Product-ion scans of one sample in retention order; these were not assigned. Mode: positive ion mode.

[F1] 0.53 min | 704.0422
186.9691   8
190.9474   8
247.0226   6
276.0031   7
287.9653   15
289.9488   6
311.9512   7
334.8813   9
350.3191   7
423.0558   6
442.9782   7
465.0894   6
468.8756   8
489.0379   6
518.8704   5
534.5543   11
537.3478   7
537.9132   9
540.0077   6
574.8720   8
602.9792   6
622.0441   13
644.0084   100
644.2206   8
644.9298   5
645.0181   19
646.0052   5
648.9868   6
650.0012   8
654.9266   6

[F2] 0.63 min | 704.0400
80.9478   3
83.0616   4
237.9976   3
279.2320   4
359.0030   3
421.8251   4
425.0917   3
458.9241   3
473.9814   3
513.0281   4
546.9058   4
589.0624   4
602.0184   5
622.0246   5
643.8378   4
644.0094   100
645.0121   20

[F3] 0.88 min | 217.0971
127.0379   46
131.0289   66
143.9973   78
158.9948   46
183.0134   41
190.9538   49
199.0891   71
201.1500   66
211.0101   100
211.0920   78
212.9808   71

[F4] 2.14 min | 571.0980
189.0081   3
209.0903   4
224.0200   3
229.0362   3
289.9803   4
291.1171   4
293.0116   36
301.0713   100
302.0757   13
303.0707   8
311.0291   4
319.0825   3
338.0225   3
347.0250   3
367.9916   4
417.4323   4
420.9296   4
439.9800   3
443.0357   3
453.9679   3
470.0358   7

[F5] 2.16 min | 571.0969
226.0318   3
293.0163   27
301.0718   100
302.0748   14
303.0724   4

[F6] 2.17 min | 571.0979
293.0147   21
301.0728   100
302.0769   20
303.0744   13

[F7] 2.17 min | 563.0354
156.0102   6
181.0815   5
231.0746   4
232.0060   4
251.0209   5
271.0280   6
279.0883   4
283.1178   4
286.9754   4
287.0836   6
291.9757   6
293.0136   100
293.1492   4
294.0153   15
295.0035   16
298.0586   4
301.0759   5
311.0332   5
315.0127   5
326.1727   4
345.9986   7
362.9644   4
363.0160   4
366.9956   5
381.8809   5
381.9479   5
389.0029   4
389.2221   8
399.0200   7
418.0747   6
461.0846   5
477.0995   6
478.5439   4
497.4594   6
542.1768   4
554.9838   4

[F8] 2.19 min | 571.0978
293.0123   25
301.0731   100
302.0768   16
303.0699   5

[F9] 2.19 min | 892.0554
156.0109   15
271.0304   46
272.0325   6
273.0288   8
289.9419   3
413.9803   6
540.0090   11
622.0295   100
623.0328   11

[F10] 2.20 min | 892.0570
156.0129   23
245.9366   4
246.9256   4
269.2168   3
271.0333   57
272.0302   7
272.0558   4
274.0423   4
274.9214   4
460.4285   3
477.9867   4
540.0034   7
622.0273   100
623.0334   16

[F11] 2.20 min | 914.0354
248.1606   5
293.0152   100
294.0115   6
295.0119   15
311.0324   13
312.0324   8
434.9902   10
465.7679   6
467.9940   7
486.9725   6
525.9833   5
533.1998   6
553.9082   8
555.0322   7
559.0544   5
573.5389   6
599.4026   5
606.0048   8
607.8914   5
622.0194   5
624.4770   10
644.0078   17
649.4238   6
652.9966   5
673.9481   7
684.0223   10
691.4354   7
720.9797   5
732.0582   8
749.8575   5
789.0526   8
793.4967   6
820.0054   6
823.8105   5
823.9585   6
863.2960   8

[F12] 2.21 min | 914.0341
175.1147   5
190.1329   6
249.1450   7
292.7318   6
293.0146   100
294.0175   10
295.0115   18
295.1557   6
309.2477   6
311.0082   6
311.0283   11
315.0016   9
317.1736   5
351.7205   8
352.0801   5
438.4964   6
510.9119   6
523.3676   6
549.8584   7
552.0900   6
565.0414   6
569.4035   8
622.0270   9
622.0569   7
625.0385   6
643.9982   9
644.0396   6
660.4326   6
677.5204   11
719.4340   6
728.9681   7
748.4786   7
769.2500   6
772.5429   6
835.9459   7
910.4441   7

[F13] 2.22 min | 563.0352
103.0551   9
217.1018   6
227.0549   12
250.9064   7
291.0397   6
292.8879   6
293.0140   100
294.0120   23
301.0202   7
311.0232   12
315.9091   8
344.9891   6
355.0647   6
363.0156   9
377.0091   8
379.0267   9
384.9470   13
388.1398   10
395.2684   6
403.1859   7
405.9860   7
410.9271   5
410.9893   6
411.9825   6
416.0428   12
438.9386   8
461.0972   7
462.0389   10
467.5277   7
476.0073   10
477.2106   7
524.0759   6
525.4895   12
533.9675   6
545.1814   6
560.1127   6

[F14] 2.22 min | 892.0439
156.0143   18
162.9627   4
223.9121   4
231.1052   3
271.0321   33
273.0300   16
317.2142   3
331.9507   13
366.9563   3
383.2364   3
425.9040   3
476.0052   5
477.9838   4
482.9007   4
484.9226   3
507.5287   8
540.0146   9
542.1310   5
549.9185   3
557.9561   4
558.0171   4
572.7255   4
583.8723   4
596.4570   4
599.0118   3
622.0277   100
623.0341   22
624.0449   7
638.9238   4
686.4194   3
713.0742   4
757.4177   3

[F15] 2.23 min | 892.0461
107.0840   7
147.0777   5
156.0103   22
170.9258   5
173.0374   5
185.1357   5
247.9492   8
248.9165   5
259.0764   5
271.0341   64
272.0311   10
273.0362   7
279.0900   5
352.8870   5
393.9655   11
415.9690   6
431.4836   7
451.8999   5
454.5055   5
455.9860   11
458.0023   6
475.3105   5
496.1254   6
500.5345   7
517.2973   5
538.9287   6
540.0178   6
550.0538   5
556.9651   5
574.7914   5
602.0132   6
622.0305   100
623.0302   33
628.4104   9
721.0198   5
802.9066   5

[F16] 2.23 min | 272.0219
92.0493   8
108.0451   19
156.0112   100
157.0135   9
158.0095   6

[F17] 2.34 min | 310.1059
85.0671   8
119.0842   21
123.1216   8
126.1048   11
135.0755   7
166.0540   10
167.0293   7
169.9908   8
179.0193   6
182.0613   27
182.8864   5
195.0153   7
210.0888   27
236.0757   7
237.0391   8
237.2326   6
237.8865   7
238.0896   21
243.1329   8
246.0389   10
251.0855   6
254.0124   12
255.0820   8
282.0781   29
283.0768   8
291.2065   7
308.1095   6
310.1063   100

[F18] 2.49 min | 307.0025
109.0631   5
127.1110   4
144.9934   5
169.0365   5
184.9463   4
202.9341   4
237.0278   6
238.0417   7
250.0868   4
290.9149   4
305.0691   8
307.0042   100

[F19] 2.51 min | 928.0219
140.0221   7
148.9425   11
156.0037   6
196.1009   6
244.1247   6
265.1458   6
307.0025   100
309.0010   26
310.0077   19
323.8371   6
325.0096   13
376.9964   15
389.9866   6
521.4865   7
521.8860   7
543.4377   9
570.0021   11
581.5772   10
589.7761   7
602.9760   8
622.0209   11
626.9943   11
644.0134   19
645.0190   12
658.9582   8
668.9131   7
702.9785   6
727.9286   6
730.6531   7
736.0349   6
739.4003   6
740.2529   13
754.9424   7
880.9856   8
924.0050   8
924.0601   8

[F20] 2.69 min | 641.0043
80.9494   63
147.9540   44
161.0364   65
223.9903   58
229.0803   49
254.9188   30
286.1541   33
297.9396   44
331.2245   42
336.9407   30
338.2015   68
366.1391   32
367.8272   54
369.0311   35
391.9475   30
392.9805   42
421.8461   35
440.2364   56
441.0235   32
445.2723   33
465.1330   33
473.1046   32
474.0422   44
482.0823   35
495.5364   46
497.3621   58
501.0772   35
524.4567   35
538.0059   39
541.8494   37
543.8159   35
545.1194   39
585.0693   58
592.2529   37
602.0345   39
641.0027   100

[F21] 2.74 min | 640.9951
122.1024   31
184.9976   26
185.1141   40
207.1239   38
244.9717   24
281.1514   23
311.0115   27
322.3919   29
324.9696   30
325.0114   24
328.0537   23
330.0422   30
330.1500   31
334.9148   23
336.9102   43
353.0228   44
376.9915   23
391.4651   31
393.9387   39
405.9769   31
409.9024   26
417.0219   31
418.0370   33
446.9986   31
456.4471   26
457.9720   45
485.0110   29
486.9422   26
492.9914   29
518.1099   23
544.4513   31
548.4445   29
553.8686   32
602.0475   100
603.0335   58
640.9990   49

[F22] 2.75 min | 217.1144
87.9563   46
127.0521   40
131.9682   40
141.0859   35
144.9767   40
149.0153   88
173.0809   54
174.9853   48
175.0922   56
183.0971   67
193.0027   100
193.0302   46
200.0654   37
203.0272   94

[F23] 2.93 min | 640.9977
158.9997   43
224.1687   33
227.9279   33
296.0513   30
311.9317   41
312.2926   54
316.9376   49
335.0110   33
337.0355   38
337.9375   51
345.0340   38
392.8493   48
404.1787   36
407.9663   46
413.0353   35
413.1629   54
416.9830   33
417.0799   30
429.4979   38
434.9455   33
435.0848   46
463.8640   38
466.9234   30
472.9077   32
478.5428   36
485.0762   48
517.9601   43
522.0172   33
527.0159   38
539.1990   35
542.9952   43
571.9778   32
574.6221   38
587.8832   33
602.0289   100
641.0065   32

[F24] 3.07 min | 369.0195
117.0940   39
123.0558   48
133.0385   52
183.0970   39
189.0042   57
193.1547   50
195.0211   83
202.1082   48
213.0444   65
229.9200   48
235.0547   52
242.0752   61
243.9384   52
247.9246   50
254.1427   63
254.9258   43
260.0858   41
265.9186   39
266.9951   100
279.0343   37
283.0598   70
289.1291   76
314.9510   46
316.9362   46
348.0094   63
348.6909   54
348.7396   85
349.1323   41
350.0021   89
350.9765   48
355.6972   57
357.8926   41
360.0098   41
367.1375   41
367.1895   39
367.4153   87

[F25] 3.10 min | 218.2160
106.0374   53
155.0454   83
158.9966   77
174.0518   93
183.1017   53
193.0127   100
194.9987   70
195.0218   57
218.2163   87

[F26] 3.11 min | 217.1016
84.9602   39
115.0079   31
126.9605   43
145.1077   32
159.0645   42
172.9448   35
173.0391   25
183.0183   100
184.9592   26
189.0403   30
193.0036   48
209.0289   31
211.0131   30

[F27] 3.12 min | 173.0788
83.0392   19
95.0876   7
100.9895   10
111.0437   5
122.0208   8
125.9839   9
128.9867   9
130.9330   8
131.9306   6
132.0110   19
140.0415   9
145.0442   10
148.0108   8
148.9759   7
149.9377   5
150.0135   19
150.0362   9
152.0229   9
154.0503   9
159.9907   10
160.0554   10
161.9338   7
165.0191   7
170.0316   8
171.0866   8
173.0806   100

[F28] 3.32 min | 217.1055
123.0815   10
129.0564   6
146.9986   7
156.0526   10
166.9478   6
182.9815   8
183.0199   14
189.0067   7
199.1091   11
199.9505   5
203.0589   6
211.0100   6
213.0109   8
217.1022   100

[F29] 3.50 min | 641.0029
136.0725   55
159.0638   52
186.1216   67
212.9850   45
246.0316   67
277.1707   60
317.2029   69
322.0540   60
322.9853   48
353.0152   43
399.1730   55
406.9156   43
409.0731   55
419.2177   95
437.0280   43
438.4244   100
448.9102   45
450.4658   45
453.1757   69
455.9719   43
461.1809   48
474.9743   64
483.2466   48
498.7668   83
515.1041   40
523.2316   43
529.0093   50
542.9926   67
555.1909   64
599.0159   45
601.9960   100
602.0284   86
605.3466   43
621.2262   40
629.3900   74
630.1166   43

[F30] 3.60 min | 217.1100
79.0548   43
95.0404   57
130.0678   37
133.0259   43
141.0825   43
146.9962   47
147.0362   57
159.0751   45
176.9702   59
177.0158   37
179.0472   51
183.0213   88
190.9619   55
193.0007   100
197.0239   63
201.1173   35
215.0277   51

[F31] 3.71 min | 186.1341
79.0195   7
89.0411   5
112.9938   5
116.9679   8
121.0673   9
123.0801   8
125.0214   6
126.1340   8
127.0882   9
128.0997   5
129.9910   7
131.9720   8
134.9944   6
137.0246   5
142.0268   7
145.1028   19
160.0737   5
161.0992   18
161.9876   7
162.0432   8
163.0860   8
163.1137   100
164.0653   6
164.1180   18
165.0075   5
166.0592   7
167.1064   5
167.1500   7
179.0186   9
181.1242   77
181.9481   5
182.1166   5
183.0726   8
183.1285   5

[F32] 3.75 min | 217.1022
160.1047   50
183.1095   45
185.0473   44
187.9651   45
191.0868   73
193.0095   60
194.9413   26
195.0170   100
209.0515   66

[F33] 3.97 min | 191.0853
100.0175   9
123.9639   8
133.1026   8
146.1043   7
158.0364   10
163.0575   7
165.0682   12
189.0726   9
191.0867   100

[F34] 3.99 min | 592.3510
117.0575   4
145.0878   3
179.0846   4
191.0890   5
193.9394   4
205.1185   5
219.0560   4
220.0563   3
220.9104   3
229.0410   3
233.1327   15
244.9559   3
265.2123   4
270.9490   4
278.1901   100
279.1980   23
280.8236   4
293.1758   4
307.0011   4
313.2156   4
316.9226   5
367.9901   4
388.9581   3
388.9926   4
408.9692   3
410.8522   3
442.9368   3
469.1077   3
473.0644   4
483.0536   6
499.0666   3
503.0107   4
516.2781   4
585.7694   4
589.3314   3

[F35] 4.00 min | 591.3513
117.0749   10
131.0696   6
133.0781   8
141.0727   5
149.0363   7
154.0808   6
155.0395   7
191.0869   5
204.0906   5
205.0924   5
214.9875   6
218.1072   6
233.1342   12
247.0860   7
255.0988   6
255.9665   6
278.1333   6
278.1906   100
279.1939   22
280.1928   7
281.0975   6
297.9668   5
376.1993   7
380.0744   7
391.0446   6
399.0164   6
435.9613   5
441.0015   7
449.0200   8
473.5465   8
475.1626   8
498.0103   9
500.0337   7
528.9839   6
540.6071   7
583.3017   9

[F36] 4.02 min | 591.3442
91.0536   5
117.0745   5
150.9755   5
167.0212   5
178.0770   6
179.0819   6
189.0672   5
191.0801   8
192.9626   8
217.0746   8
233.1273   14
239.0906   7
256.2562   5
269.9698   7
274.9372   8
278.0178   8
278.1914   100
279.1952   25
280.2093   7
303.9878   5
308.0458   6
354.6848   5
354.9048   6
355.0051   6
357.9657   5
377.0189   5
381.0096   5
387.0079   6
403.0909   7
460.0999   8
496.9917   8
502.9997   5
553.0101   5
553.1490   5
560.0844   6
586.4866   9

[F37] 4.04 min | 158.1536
74.9305   5
86.0961   5
102.0925   19
116.9838   4
125.0040   4
135.9443   7
141.0898   15
149.0054   5
158.1562   100

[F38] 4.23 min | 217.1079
84.9596   12
100.9900   8
116.9660   9
146.9945   6
160.0170   5
165.0110   11
166.0002   6
190.9565   8
193.0004   17
200.0844   7
217.1053   100

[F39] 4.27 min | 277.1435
99.9858   26
101.0607   37
105.0696   55
117.0718   21
129.0713   26
133.0889   41
178.0811   27
181.1116   23
183.9111   23
191.0860   100
202.0762   37
203.0934   24
210.0001   22
213.0317   42
216.1379   33
218.1074   27
219.0163   21
233.1380   31
234.1413   28
243.2029   21
247.1688   35
253.0448   23
253.1006   36
263.0700   22

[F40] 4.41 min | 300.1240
184.1114   15
185.1137   4
212.1053   13
268.0977   100
269.0998   18
286.1058   11
